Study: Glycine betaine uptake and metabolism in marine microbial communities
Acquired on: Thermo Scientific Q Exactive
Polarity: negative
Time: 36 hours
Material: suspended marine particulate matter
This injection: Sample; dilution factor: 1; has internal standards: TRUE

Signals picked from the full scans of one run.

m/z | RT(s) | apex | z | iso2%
165.0775 | 1199 | 1.3e5 | - | -
294.9057 | 1199 | 9.6e4 | - | -
158.0465 | 1200 | 1.1e5 | - | -
61.0270 | 1201 | 3.6e5 | - | -
61.0359 | 1201 | 3.2e5 | - | -
61.9915 | 1201 | 1.4e5 | - | -
162.9593 | 1201 | 1.1e5 | - | -
217.0728 | 1201 | 9.0e4 | - | -
60.9567 | 1202 | 3.7e5 | - | -
112.9845 | 1202 | 1.2e5 | - | -
61.9982 | 1203 | 2.1e5 | - | -
60.9733 | 1204 | 2.0e5 | - | -
236.9148 | 1205 | 1.4e5 | - | -
60.9789 | 1206 | 2.5e5 | - | -
61.0093 | 1206 | 2.5e5 | - | -
171.1384 | 1206 | 1.5e5 | - | -
101.0233 | 1209 | 1.2e5 | - | -
150.0301 | 1209 | 1.7e5 | - | -
88.0392 | 1209 | 1.2e5 | - | -
105.0447 | 1210 | 7.8e5 | - | -
107.0240 | 1210 | 7.7e5 | - | -
175.0619 | 1210 | 7.4e5 | - | -
95.0239 | 1210 | 7.4e5 | - | -
171.0669 | 1210 | 6.8e5 | - | -
150.0665 | 1210 | 6.6e5 | - | -
65.9972 | 1210 | 6.6e5 | - | -
157.0512 | 1210 | 6.5e5 | - | -
123.0553 | 1210 | 6.5e5 | - | -
108.0192 | 1210 | 6.3e5 | - | -
124.0506 | 1210 | 6.0e5 | - | -
93.0083 | 1210 | 5.9e5 | - | -
110.0349 | 1210 | 5.6e5 | - | -
189.0777 | 1210 | 5.5e5 | - | -
147.0668 | 1210 | 5.3e5 | - | -
121.0397 | 1210 | 5.0e5 | - | -
186.0780 | 1210 | 4.9e5 | - | -
125.0346 | 1210 | 4.9e5 | - | -
99.0188 | 1210 | 4.6e5 | - | -
111.0189 | 1210 | 4.6e5 | - | -
177.0776 | 1210 | 4.4e5 | - | -
162.0665 | 1210 | 4.2e5 | - | -
97.0396 | 1210 | 4.2e5 | - | -
137.0347 | 1210 | 3.9e5 | - | -
116.0244 | 1210 | 3.5e5 | - | -
161.0462 | 1210 | 3.4e5 | - | -
216.0889 | 1210 | 3.0e5 | - | -
76.9869 | 1210 | 2.8e5 | - | -
67.0290 | 1210 | 2.7e5 | - | -
94.0287 | 1210 | 2.6e5 | - | -
193.0727 | 1210 | 2.5e5 | - | -
191.0569 | 1210 | 2.5e5 | - | -
201.0778 | 1210 | 2.4e5 | - | -
113.0346 | 1210 | 2.2e5 | - | -
84.0192 | 1210 | 2.1e5 | - | -
158.0465 | 1210 | 2.1e5 | - | -
191.0935 | 1210 | 2.0e5 | - | -
228.0891 | 1210 | 1.9e5 | - | -
138.0299 | 1210 | 1.9e5 | - | -
188.0573 | 1210 | 1.8e5 | - | -
117.0186 | 1210 | 1.7e5 | - | -
203.0571 | 1210 | 1.5e5 | - | -
199.0620 | 1210 | 1.4e5 | - | -
129.0547 | 1210 | 9.9e4 | - | -
128.0343 | 1210 | 9.7e4 | - | -
118.0400 | 1211 | 7.2e5 | - | -
133.0510 | 1211 | 6.4e5 | - | -
159.0669 | 1211 | 6.3e5 | - | -
90.0086 | 1211 | 5.7e5 | - | -
144.0558 | 1211 | 4.0e5 | - | -
187.0620 | 1211 | 3.8e5 | - | -
60.9792 | 1211 | 3.7e5 | - | -
146.0351 | 1211 | 3.5e5 | - | -
61.0039 | 1211 | 3.4e5 | - | -
202.0731 | 1211 | 3.4e5 | - | -
119.0240 | 1211 | 3.4e5 | - | -
146.0715 | 1211 | 3.2e5 | - | -
160.0509 | 1211 | 3.1e5 | - | -
198.0781 | 1211 | 3.0e5 | - | -
133.0397 | 1211 | 2.9e5 | - | -
61.0047 | 1211 | 2.8e5 | - | -
173.0461 | 1211 | 2.8e5 | - | -
96.9686 | 1211 | 2.8e5 | - | -
172.0623 | 1211 | 2.4e5 | - | -
174.0667 | 1211 | 2.4e5 | - | -
96.0556 | 1211 | 2.3e5 | - | -
183.0670 | 1211 | 2.2e5 | - | -
178.0617 | 1211 | 2.1e5 | - | -
210.0784 | 1211 | 1.9e5 | - | -
119.0605 | 1211 | 1.5e5 | - | -
161.0825 | 1211 | 1.3e5 | - | -
108.0556 | 1211 | 1.3e5 | - | -
60.8696 | 1212 | 7.3e5 | - | -
190.0730 | 1213 | 2.5e5 | - | -
249.9702 | 1214 | 1.5e5 | - | -
80.0106 | 1216 | 1.5e5 | - | -
248.9224 | 1216 | 1.3e5 | - | -
214.9335 | 1216 | 1.2e5 | - | -
60.9667 | 1220 | 7.8e5 | - | -
88.0028 | 1220 | 1.4e5 | - | -
61.0168 | 1221 | 7.8e5 | - | -
90.0086 | 1221 | 5.1e5 | - | -
116.0244 | 1221 | 2.4e5 | - | -
184.0622 | 1221 | 2.1e5 | - | -
76.9868 | 1222 | 2.1e5 | - | -
244.9034 | 1222 | 1.5e5 | - | -
84.0191 | 1222 | 1.5e5 | - | -
129.0911 | 1222 | 1.3e5 | - | -
134.9809 | 1223 | 1.4e5 | - | -
162.9593 | 1223 | 1.1e5 | - | -
253.9027 | 1224 | 1.8e5 | - | -
190.9745 | 1225 | 1.4e5 | - | -
89.0232 | 1225 | 1.1e5 | - | -
76.0028 | 1227 | 2.7e5 | - | -
73.0157 | 1227 | 1.4e5 | - | -
227.9862 | 1228 | 2.2e5 | - | -
135.9442 | 1228 | 1.4e5 | - | -
110.0430 | 1231 | 2.5e5 | - | -
108.0385 | 1231 | 1.8e5 | - | -
193.0725 | 1231 | 1.6e5 | - | -
133.0591 | 1231 | 1.6e5 | - | -
165.0775 | 1231 | 1.4e5 | - | -
161.0827 | 1231 | 1.2e5 | - | -
185.0826 | 1231 | 1.1e5 | - | -
213.0890 | 1231 | 1.1e5 | - | -
112.9845 | 1231 | 8.9e4 | - | -
141.0298 | 1231 | 8.0e4 | - | -
61.0368 | 1232 | 1.5e5 | - | -
119.0604 | 1232 | 1.0e5 | - | -
111.0553 | 1233 | 3.9e5 | - | -
134.0714 | 1233 | 1.9e5 | - | -
138.0188 | 1233 | 1.8e5 | - | -
202.0731 | 1234 | 2.9e5 | - | -
113.0346 | 1234 | 2.7e5 | - | -
127.0503 | 1234 | 2.5e5 | - | -
135.0555 | 1234 | 2.2e5 | - | -
164.0458 | 1234 | 2.2e5 | - | -
272.9245 | 1234 | 2.1e5 | - | -
123.0190 | 1234 | 2.1e5 | - | -
138.0299 | 1234 | 1.8e5 | - | -
108.0556 | 1234 | 1.8e5 | - | -
89.0133 | 1234 | 1.7e5 | - | -
178.0617 | 1234 | 1.6e5 | - | -
110.0236 | 1234 | 1.3e5 | - | -
204.0886 | 1234 | 1.2e5 | - | -
121.0285 | 1236 | 2.7e5 | - | -
227.9828 | 1237 | 2.1e5 | - | -
165.0187 | 1237 | 1.0e5 | - | -
172.9762 | 1238 | 3.4e5 | - | -
129.0912 | 1238 | 1.5e5 | - | -
88.0028 | 1239 | 1.4e5 | - | -
114.9352 | 1239 | 1.2e5 | - | -
67.0290 | 1240 | 2.3e5 | - | -
98.0348 | 1240 | 1.9e5 | - | -
179.0568 | 1240 | 1.7e5 | - | -
133.9841 | 1240 | 1.4e5 | - | -
304.9207 | 1240 | 1.1e5 | - | -
101.0345 | 1241 | 1.7e5 | - | -
160.0621 | 1241 | 1.1e5 | - | -
248.9224 | 1242 | 1.8e5 | - | -
236.9148 | 1242 | 1.2e5 | - | -
286.8884 | 1242 | 1.0e5 | - | -
146.0544 | 1242 | 8.6e4 | - | -
72.0079 | 1243 | 2.2e5 | - | -
107.0372 | 1244 | 1.2e5 | - | -
228.0890 | 1244 | 1.8e5 | - | -
174.0666 | 1244 | 1.6e5 | - | -
60.9567 | 1245 | 3.4e5 | - | -
133.0591 | 1245 | 1.3e5 | - | -
164.0821 | 1245 | 9.3e4 | - | -
205.1594 | 1246 | 1.8e5 | - | -
122.9665 | 1246 | 1.1e5 | - | -
76.9868 | 1247 | 2.6e5 | - | -
98.0348 | 1247 | 1.3e5 | - | -
60.9673 | 1248 | 3.4e5 | - | -
238.9486 | 1248 | 2.7e5 | - | -
244.9036 | 1248 | 1.6e5 | - | -
171.1383 | 1248 | 1.5e5 | - | -
298.8959 | 1248 | 1.4e5 | - | -
110.0236 | 1248 | 1.1e5 | - | -
191.0934 | 1249 | 1.0e5 | - | -
161.0825 | 1250 | 1.3e5 | - | -
214.9334 | 1251 | 1.4e5 | - | -
76.0028 | 1252 | 3.7e5 | - | -
90.0086 | 1252 | 3.5e5 | - | -
205.0727 | 1252 | 2.2e5 | - | -
140.0456 | 1252 | 2.1e5 | - | -
160.0622 | 1252 | 2.1e5 | - | -
173.0826 | 1252 | 2.0e5 | - | -
84.0192 | 1252 | 1.9e5 | - | -
179.0568 | 1252 | 1.4e5 | - | -
120.0192 | 1252 | 1.4e5 | - | -
210.0782 | 1252 | 1.2e5 | - | -
137.0459 | 1252 | 8.9e4 | - | -
265.9104 | 1253 | 1.7e5 | - | -
112.9982 | 1253 | 1.5e5 | - | -
256.9467 | 1253 | 1.4e5 | - | -
236.9148 | 1253 | 1.0e5 | - | -
123.0190 | 1254 | 1.5e5 | - | -
304.9204 | 1254 | 8.8e4 | - | -
138.0300 | 1255 | 1.9e5 | - | -
110.0430 | 1255 | 1.8e5 | - | -
107.0373 | 1255 | 1.6e5 | - | -
80.0107 | 1255 | 1.6e5 | - | -
150.0301 | 1255 | 1.5e5 | - | -
151.0617 | 1255 | 1.4e5 | - | -
108.0385 | 1255 | 1.4e5 | - | -
134.9810 | 1255 | 1.2e5 | - | -
185.0829 | 1255 | 1.1e5 | - | -
154.0613 | 1255 | 1.1e5 | - | -
92.0324 | 1255 | 1.0e5 | - | -
140.9647 | 1256 | 3.6e5 | - | -
256.9112 | 1256 | 2.6e5 | - | -
75.9934 | 1257 | 2.7e5 | - | -
135.9442 | 1257 | 1.3e5 | - | -
223.9250 | 1257 | 1.3e5 | - | -
346.8778 | 1257 | 1.2e5 | - | -
286.8887 | 1257 | 1.1e5 | - | -
227.9860 | 1258 | 2.1e5 | - | -
61.0368 | 1260 | 1.5e5 | - | -
129.0296 | 1260 | 1.2e5 | - | -
166.0536 | 1260 | 9.7e4 | - | -
337.9066 | 1261 | 1.7e5 | - | -
60.9734 | 1261 | 1.6e5 | - | -
162.9592 | 1261 | 1.5e5 | - | -
289.8973 | 1261 | 1.3e5 | - | -
76.9868 | 1262 | 1.7e5 | - | -
193.0726 | 1262 | 1.5e5 | - | -
89.0233 | 1262 | 1.3e5 | - | -
204.0887 | 1262 | 1.1e5 | - | -
140.0457 | 1263 | 2.0e5 | - | -
112.0393 | 1263 | 1.2e5 | - | -
110.0236 | 1263 | 1.1e5 | - | -
89.0133 | 1263 | 1.5e5 | - | -
129.0548 | 1263 | 1.1e5 | - | -
112.9981 | 1263 | 1.0e5 | - | -
144.0558 | 1264 | 2.6e5 | - | -
227.9820 | 1264 | 1.8e5 | - | -
248.9223 | 1264 | 1.7e5 | - | -
191.0569 | 1264 | 1.5e5 | - | -
188.0572 | 1264 | 1.2e5 | - | -
61.0043 | 1265 | 3.5e5 | - | -
133.9841 | 1265 | 1.3e5 | - | -
214.9336 | 1266 | 1.1e5 | - | -
162.9592 | 1267 | 1.3e5 | - | -
128.0342 | 1267 | 1.2e5 | - | -
127.0502 | 1268 | 1.6e5 | - | -
205.1594 | 1268 | 1.6e5 | - | -
178.0616 | 1268 | 1.3e5 | - | -
135.0666 | 1268 | 1.2e5 | - | -
133.0591 | 1268 | 1.1e5 | - | -
265.9104 | 1269 | 1.8e5 | - | -
289.8974 | 1269 | 1.5e5 | - | -
205.0728 | 1269 | 1.5e5 | - | -
88.0028 | 1270 | 1.4e5 | - | -
108.0555 | 1270 | 1.1e5 | - | -
76.0028 | 1271 | 2.0e5 | - | -
184.0623 | 1271 | 1.8e5 | - | -
94.0287 | 1271 | 1.8e5 | - | -
193.0726 | 1271 | 1.7e5 | - | -
61.0014 | 1272 | 5.6e5 | - | -
85.0284 | 1273 | 9.9e4 | - | -
174.0667 | 1274 | 1.5e5 | - | -
129.0295 | 1274 | 1.2e5 | - | -
338.8961 | 1274 | 1.1e5 | - | -
206.9522 | 1275 | 1.2e5 | - | -
228.9319 | 1275 | 1.1e5 | - | -
244.9034 | 1276 | 1.4e5 | - | -
73.0283 | 1277 | 2.3e5 | - | -
249.4230 | 1277 | 1.1e5 | - | -
157.0512 | 1279 | 5.7e5 | - | -
171.0669 | 1279 | 5.6e5 | - | -
177.0776 | 1279 | 4.0e5 | - | -
172.0622 | 1279 | 3.3e5 | - | -
216.0888 | 1279 | 2.8e5 | - | -
60.9667 | 1281 | 8.0e5 | - | -
214.9334 | 1281 | 1.3e5 | - | -
94.0035 | 1281 | 1.2e5 | - | -
61.0174 | 1282 | 6.3e5 | - | -
304.9207 | 1282 | 1.3e5 | - | -
176.0824 | 1282 | 1.2e5 | - | -
61.0271 | 1283 | 2.6e5 | - | -
227.9156 | 1283 | 1.7e5 | - | -
228.0889 | 1284 | 1.5e5 | - | -
272.9244 | 1284 | 1.4e5 | - | -
249.9702 | 1284 | 1.4e5 | - | -
94.9919 | 1285 | 2.8e5 | - | -
96.0556 | 1285 | 1.4e5 | - | -
205.0728 | 1285 | 1.3e5 | - | -
100.9845 | 1286 | 4.6e5 | - | -
61.0368 | 1286 | 1.4e5 | - | -
346.8779 | 1286 | 1.3e5 | - | -
236.9149 | 1286 | 1.1e5 | - | -
61.0039 | 1287 | 4.4e5 | - | -
173.0825 | 1287 | 1.7e5 | - | -
248.9221 | 1287 | 1.6e5 | - | -
228.9319 | 1288 | 1.2e5 | - | -
171.1383 | 1289 | 1.2e5 | - | -
222.9147 | 1290 | 2.4e5 | - | -
199.1699 | 1291 | 1.1e5 | - | -
201.0778 | 1292 | 1.9e5 | - | -
164.0823 | 1292 | 1.1e5 | - | -
92.0494 | 1293 | 2.0e5 | - | -
